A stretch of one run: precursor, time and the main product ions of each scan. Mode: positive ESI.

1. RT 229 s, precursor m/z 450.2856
133.089|999
89.062|926
102.071|400
233.081|320
73.030|291
124.084|285
275.084|280
177.118|227
257.078|209
87.046|194
105.035|161
149.062|138
277.103|127
215.023|124
237.116|123
447.244|110
301.101|107
80.057|105
165.096|104
209.090|99
285.074|97
289.101|95
163.075|89
229.080|89
435.281|87
134.090|82
447.213|81
146.095|76
247.092|75
448.254|75
435.242|72
221.139|71
433.230|71
173.097|69
58.044|68
147.121|68

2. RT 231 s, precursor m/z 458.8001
233.084|999
249.151|225
133.089|101
89.062|96
149.063|90
105.036|87
234.091|79
283.036|69
151.079|63
247.092|61
285.081|55
127.113|52
457.235|52
251.131|51
163.076|51
267.066|49
215.024|48
149.100|45
167.072|43
249.101|43
243.099|43
257.070|41
245.114|40
245.073|40

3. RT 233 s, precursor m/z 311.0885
156.081|999
108.047|484
156.015|363
92.052|327
154.065|139
311.089|129
173.063|101
245.109|93
155.072|84
157.083|70
218.029|64
141.057|54
127.053|49
230.086|47
125.061|42
110.063|39
149.063|31
93.057|31
109.050|28
157.018|26
120.058|18
126.069|16
65.041|16
105.036|15
158.012|13
124.053|13
99.058|13
80.052|12
246.113|12
140.050|12
236.039|11

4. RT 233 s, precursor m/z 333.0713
149.063|999
105.036|298
150.067|98
215.027|38
333.069|36
106.039|32
197.018|23
151.070|18
179.006|16
331.217|15
181.053|11
285.071|11

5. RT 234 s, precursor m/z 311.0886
156.081|999
108.047|398
156.016|380
92.052|206
311.088|156
245.109|110
154.065|98
149.064|92
155.073|74
218.029|69
173.063|63
157.084|58
105.036|46
127.053|45
230.085|42
141.057|34
110.063|34
125.062|30
157.018|24
109.050|24
236.040|19
126.069|18
93.058|17
158.011|16
246.112|11
309.176|11
140.049|11
120.058|11
139.041|11

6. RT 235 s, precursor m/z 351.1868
351.190|999
235.101|717
333.212|455
349.207|320
349.172|207
277.110|159
332.230|152
105.036|138
191.067|118
236.101|86
215.032|84
251.088|81
161.068|78
163.032|68
251.131|67
333.153|66
293.148|64
119.087|62
209.075|60
334.215|60
107.086|59
121.103|59
291.170|56
207.059|55
253.122|53
278.116|53
335.193|50
229.079|48
267.062|48

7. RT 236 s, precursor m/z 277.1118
277.112|999
107.053|185
133.069|158
98.977|144
215.028|133
105.039|111
123.084|105
177.121|78
145.106|76
137.101|74
105.072|69
181.056|69
95.050|65
133.107|64
157.024|63
124.086|62
135.123|61
145.065|60
199.050|58
175.033|54
193.093|54
162.096|54

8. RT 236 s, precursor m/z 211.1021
105.036|999
149.063|423
95.052|105
77.041|79
106.039|54
150.067|40
129.050|16
81.074|13
93.071|13
99.045|13
105.073|13
133.104|12

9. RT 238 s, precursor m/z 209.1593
105.036|999
149.064|414
95.051|121
77.041|62
99.047|51
133.105|44
106.041|36
93.072|34
105.072|33
111.082|29
150.065|26
153.093|22
131.091|19
71.051|19
109.065|17
91.056|15
107.089|15
79.056|14
109.106|14
81.072|13
99.083|12
121.070|11
115.061|11

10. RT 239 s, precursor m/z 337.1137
337.114|999
335.191|484
275.065|175
105.036|110
215.026|73
149.061|73
147.085|73
201.027|67
277.102|67
259.094|63
151.075|60
197.018|56
109.068|50
147.121|50
107.089|48
159.018|47
257.055|44
293.077|41
175.032|39
239.045|39
99.046|37
93.072|37
95.051|36
237.030|36
153.096|35
107.048|35
219.070|35
317.180|34
133.105|34
273.070|34
299.085|33

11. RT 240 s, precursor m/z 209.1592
105.037|999
149.064|519
95.051|118
77.040|78
106.041|35
105.072|24
150.068|22
93.072|21
107.089|16
109.068|16
121.067|16
121.039|14
151.117|14
103.058|14
81.072|14
119.089|13
83.051|13
133.109|12

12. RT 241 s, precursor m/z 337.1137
337.114|999
335.192|614
215.030|112
105.036|87
147.087|77
247.094|70
261.106|64
275.068|61
107.089|57
149.064|54
151.071|53
319.201|52
125.101|52
169.054|49
141.101|42
197.015|40
165.093|39
201.027|38
199.070|37
97.066|37
113.065|37
261.164|37
163.085|36
133.106|36
95.089|35
125.061|34
141.055|34
137.099|34
170.060|34
99.046|33

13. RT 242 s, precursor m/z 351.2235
351.224|999
349.210|330
349.173|190
105.037|73
215.032|71
285.073|40
105.073|38
149.065|37
293.182|37
99.047|35
197.021|33
125.064|33
334.222|32
217.086|32
131.083|30
153.095|29
251.131|28
333.206|27
249.120|26
151.077|25
175.116|24
245.072|24
111.047|23
164.084|23

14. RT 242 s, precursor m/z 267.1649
267.164|999
170.062|202
249.154|169
155.040|158
215.027|133
149.101|129
261.112|118
151.078|110
123.082|109
119.089|97
121.068|95
197.018|92
265.145|89
133.104|79
105.038|75
145.105|74
247.092|72
97.068|70
91.057|68
95.053|68
161.105|68
105.072|67
135.083|67
109.066|61
137.100|60
107.089|59
93.072|58
121.103|58
179.004|55
189.130|54
163.115|53

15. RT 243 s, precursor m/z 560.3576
337.115|999
133.090|423
249.153|304
89.061|200
149.064|162
177.117|145
151.043|133
338.120|125
102.071|124
349.174|106
124.086|93
80.056|84
155.103|84
349.203|81
127.081|75
335.190|72
351.188|67
181.050|44
250.159|44
251.170|44
351.230|44
87.048|41
335.157|40
267.170|39
134.093|37
152.046|36
209.160|34
339.152|34
557.329|32
557.276|30
331.165|30
109.068|28
111.075|28
164.111|28
150.074|27
297.084|27

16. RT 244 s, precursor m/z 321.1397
321.140|999
123.045|166
105.036|139
259.099|84
119.088|75
123.085|70
165.095|66
305.187|65
109.066|58
147.121|57
97.066|55
125.098|54
215.029|53
107.090|52
117.073|52

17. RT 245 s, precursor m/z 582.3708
267.163|999
133.090|725
89.063|696
337.114|588
177.116|259
181.054|234
102.071|196
579.363|160
268.163|152
124.086|140
155.103|128
146.098|125
80.057|123
134.093|112
265.150|110
580.323|104
338.117|97
357.140|95
221.142|94
580.368|86
111.076|84
151.043|82
365.145|75
151.080|74
117.093|72
167.074|72
87.048|67
321.142|64
135.093|62
142.092|62
343.114|61
149.065|61
124.041|60
579.280|60
268.091|58
347.172|54

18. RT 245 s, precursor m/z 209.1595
105.037|999
149.064|404
95.051|120
106.040|41
77.041|30
150.068|23
93.072|17
149.100|15
107.087|15
105.073|14
96.056|13
134.041|13

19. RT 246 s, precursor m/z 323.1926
323.192|999
321.143|94
321.176|73
305.181|68
149.063|41
93.074|36
123.082|36
137.099|31
165.133|30
249.156|29
147.086|28
201.133|28
215.029|27
307.194|26
105.038|26
119.086|26
161.101|25
121.064|24
131.090|24
205.128|23
181.052|22
109.059|21
159.083|20
209.116|20
131.054|19

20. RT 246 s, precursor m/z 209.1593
105.037|999
149.064|431
149.100|131
95.052|126
77.041|50
149.030|27
105.074|25
93.072|23
150.106|23
106.041|21
109.068|18
150.066|18
115.056|18
103.057|14
121.078|13
119.088|13
197.018|13

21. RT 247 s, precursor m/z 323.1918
323.192|999
321.177|126
249.153|123
147.085|54
135.083|52
305.176|49
321.145|48
163.115|45
119.087|43
137.063|43
179.006|42
191.119|38
306.182|36
171.104|33
109.065|33
181.058|32
121.105|32
145.104|30
235.094|29
127.079|29
95.053|27
165.096|27
215.029|27
205.120|26

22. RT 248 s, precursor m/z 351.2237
351.225|999
349.207|621
349.175|127
153.095|72
149.066|62
107.051|59
165.096|58
147.080|50
333.210|49
109.068|47
111.083|47
105.036|45
197.021|44
123.086|42
207.108|40
99.047|39
95.086|35
119.088|33
149.102|33
137.065|33
195.109|32
215.026|32
173.099|31
133.106|30
81.071|30
301.102|30
283.087|29
125.099|28
245.116|28
107.091|27
135.084|27
125.063|25
121.104|25
83.052|24
213.112|24
161.097|22

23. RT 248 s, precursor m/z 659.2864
181.055|999
349.209|268
349.172|183
343.113|182
107.052|156
199.068|107
347.190|107
337.117|104
365.146|103
182.057|97
350.171|85
343.151|85
133.090|78
433.227|73
347.152|67
155.073|66
319.166|65
233.086|65
435.214|63
335.193|62
163.081|55
435.242|52
301.110|52
325.106|50
137.063|49
357.138|48
350.214|46
656.370|45
333.217|42
377.209|42
279.140|39

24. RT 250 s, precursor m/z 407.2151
407.215|999
251.131|923
405.204|235
405.240|193
293.143|161
149.063|121
389.200|119
125.100|90
167.073|87
163.117|79
265.148|77
135.084|72
252.135|69
391.217|67
105.038|65
249.118|65
163.079|60
119.088|57
149.100|55
215.029|55
99.049|55
275.134|53
291.164|53
147.084|49
133.101|47
309.174|47
263.085|47
165.098|46
107.087|43
147.121|43
137.062|42

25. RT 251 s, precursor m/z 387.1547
305.090|999
167.074|850
337.118|742
277.092|458
291.112|390
191.077|388
249.097|369
319.106|361
306.096|330
107.052|321
278.097|300
247.085|292
265.092|284
105.037|282
309.122|265
231.085|252
294.094|248
307.103|246
276.086|240
275.078|236
195.071|234
279.108|230
292.079|227
339.133|227
293.090|223
248.089|214
263.076|211
321.085|205
262.075|204
192.080|202
322.095|200
304.081|193
149.063|190
289.096|189
203.087|182
259.083|180

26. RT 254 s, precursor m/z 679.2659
365.146|999
337.114|539
366.150|212
338.119|95
365.200|55
335.188|44
351.225|43
367.156|41
367.217|39
363.189|35
181.055|29
337.209|23
363.220|19
243.106|15
456.153|14
368.221|14
364.195|13
353.114|13
133.093|13
123.044|13
351.189|12
339.117|12
336.194|12
509.241|11

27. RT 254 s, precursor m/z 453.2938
451.280|999
453.293|553
451.249|528
247.089|98
433.269|96
335.156|80
181.053|79
393.207|53
450.264|52
450.234|51
149.065|50
155.113|45
335.193|45
195.109|44
149.101|41
139.073|40
301.143|40
251.095|39
435.276|39
353.122|36
147.084|34
209.163|34
435.246|34
125.101|33
267.166|33
309.134|33
311.158|33
433.226|33
163.078|33
285.079|33
153.097|32
435.215|30
279.134|30
334.111|30
137.066|30
395.216|30

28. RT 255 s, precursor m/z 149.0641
105.038|999
95.052|303
77.040|197
149.064|166
106.043|81
78.045|24

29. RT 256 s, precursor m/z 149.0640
105.039|999
95.052|334
77.041|286
149.064|217
106.039|115
78.046|41
105.072|29
91.056|22

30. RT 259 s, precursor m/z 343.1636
105.037|999
163.080|991
164.083|130
106.041|129
149.101|105
127.116|88
155.110|86
125.101|85
211.177|76
293.218|72
123.085|67
107.089|65
135.084|57
165.132|54
193.165|53
189.135|50
131.089|50
275.208|50
149.065|49
175.151|48
147.121|47
119.088|45
137.100|44
145.106|40
105.074|39
141.097|39
139.080|37
343.160|37
135.120|35
184.100|35
215.030|33
151.116|32
93.074|31
109.068|31
109.103|31
127.080|31

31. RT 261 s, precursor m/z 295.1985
125.063|999
191.112|325
163.116|323
209.123|317
215.029|308
121.105|300
293.182|299
149.101|274
97.067|224
197.019|212
181.128|207
119.088|198
127.115|197
123.085|190
81.073|176
107.090|176
135.084|173
135.120|164
145.105|151
133.104|132
93.073|129
121.068|123
131.088|117
95.088|117
221.076|114
151.116|108
147.123|104
105.036|104
165.133|99
179.109|97
95.052|92
171.123|89
149.064|87
173.102|87
125.100|75
123.122|65

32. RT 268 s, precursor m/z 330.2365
149.064|999
105.036|268
209.123|161
125.063|83
150.066|70
191.111|35
163.115|33
127.116|30
295.197|28
135.122|23
277.186|20
95.089|20
210.125|20
181.128|19
155.110|18
121.105|17
183.143|16
107.089|13
119.088|12
149.102|12
79.058|11
97.067|11
105.074|11

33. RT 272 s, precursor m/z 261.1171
261.117|999
215.028|267
197.017|208
105.037|133
179.006|95
216.033|80
160.997|55
198.023|55
180.012|32
219.021|25
106.040|24
211.032|24
151.034|21
162.001|21
201.009|21
148.993|20
135.085|18
115.011|18
105.074|18
199.016|18
133.023|18
95.050|17
193.027|17
137.098|14
191.065|14
117.003|13
163.079|13
164.084|13

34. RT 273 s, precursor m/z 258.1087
105.037|999
215.029|335
163.080|231
197.018|222
179.007|133
106.040|75
160.996|64
95.052|52
77.040|35
164.083|28
216.032|27
211.034|26
229.045|21
233.039|19
151.032|18
133.021|16
131.005|16
198.021|15
115.009|14
117.006|12
209.076|11
180.010|11
193.024|11
112.993|10

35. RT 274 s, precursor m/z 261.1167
261.117|999
215.028|264
197.019|170
105.037|149
216.031|130
179.006|127
198.021|93
219.021|56
233.038|52
160.997|41
106.040|41
133.019|37
201.013|28
95.049|27
211.032|27
77.042|26
191.064|24
163.000|23
180.010|23
151.030|22
217.035|20
115.010|19
183.000|18
187.154|16
99.047|16

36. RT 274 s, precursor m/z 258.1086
105.036|999
215.029|397
163.080|389
197.017|263
179.007|131
106.040|87
160.996|62
164.084|48
95.052|40
77.042|29
216.031|23
198.019|21
193.022|20
229.047|20
233.039|20
211.036|18
191.063|17
133.021|17
117.004|15
183.039|15
115.010|14
151.033|13
180.010|11
131.004|11
209.075|11
149.020|10

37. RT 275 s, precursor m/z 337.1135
337.114|999
105.037|363
209.031|206
253.025|162
150.988|160
215.028|150
335.191|136
212.991|119
197.014|111
191.026|96
169.000|84
125.099|67
311.065|57
133.107|56
151.041|51
191.109|51
93.072|45
182.979|45
149.103|43
134.992|42
148.995|41
194.979|41
151.077|40
216.036|40
163.119|38
193.092|38
285.073|38

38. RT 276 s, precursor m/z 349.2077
349.208|999
231.059|41
347.192|39
249.071|35
245.076|33
251.135|32
149.101|29
105.037|28
263.088|27
125.100|25
197.015|25
215.029|24
93.071|19
347.155|19
347.246|16
121.107|16
121.069|16
165.096|16
213.045|16
147.122|16
123.083|16
139.118|15
81.072|15
163.079|15
233.116|15
258.108|15
189.046|14
197.090|14
107.089|13
333.214|13
135.086|13
119.085|13
167.110|13
125.061|12
151.117|12
183.111|12

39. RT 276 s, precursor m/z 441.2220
441.222|999
105.037|140
211.098|111
439.242|99
439.281|99
261.119|96
253.113|95
125.100|75
313.104|71
127.118|69
267.126|56
215.029|53
123.082|52
209.123|52
135.084|52
151.118|51
149.100|51
197.018|51
204.103|51
137.063|46
438.223|46
149.066|44
155.115|44
163.078|43
163.112|43
233.083|43
117.093|42
417.134|42
95.086|41
323.167|41
285.133|41

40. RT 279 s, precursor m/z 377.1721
258.109|999
215.029|722
295.093|561
197.018|468
313.103|280
105.036|245
179.007|201
197.089|177
206.094|130
209.076|106
191.065|93
145.074|91
160.996|76
277.083|72
216.031|70
296.096|69
149.064|66
255.062|53
259.112|49
314.107|45
233.040|36
198.023|35
249.110|35
173.051|34
375.186|32
189.050|32
319.055|32
157.051|28
149.102|27
154.080|26
289.142|23
136.071|23
237.049|23
151.040|22
207.060|21
299.081|21

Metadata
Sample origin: Homo sapiens
MS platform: maXis
Preparation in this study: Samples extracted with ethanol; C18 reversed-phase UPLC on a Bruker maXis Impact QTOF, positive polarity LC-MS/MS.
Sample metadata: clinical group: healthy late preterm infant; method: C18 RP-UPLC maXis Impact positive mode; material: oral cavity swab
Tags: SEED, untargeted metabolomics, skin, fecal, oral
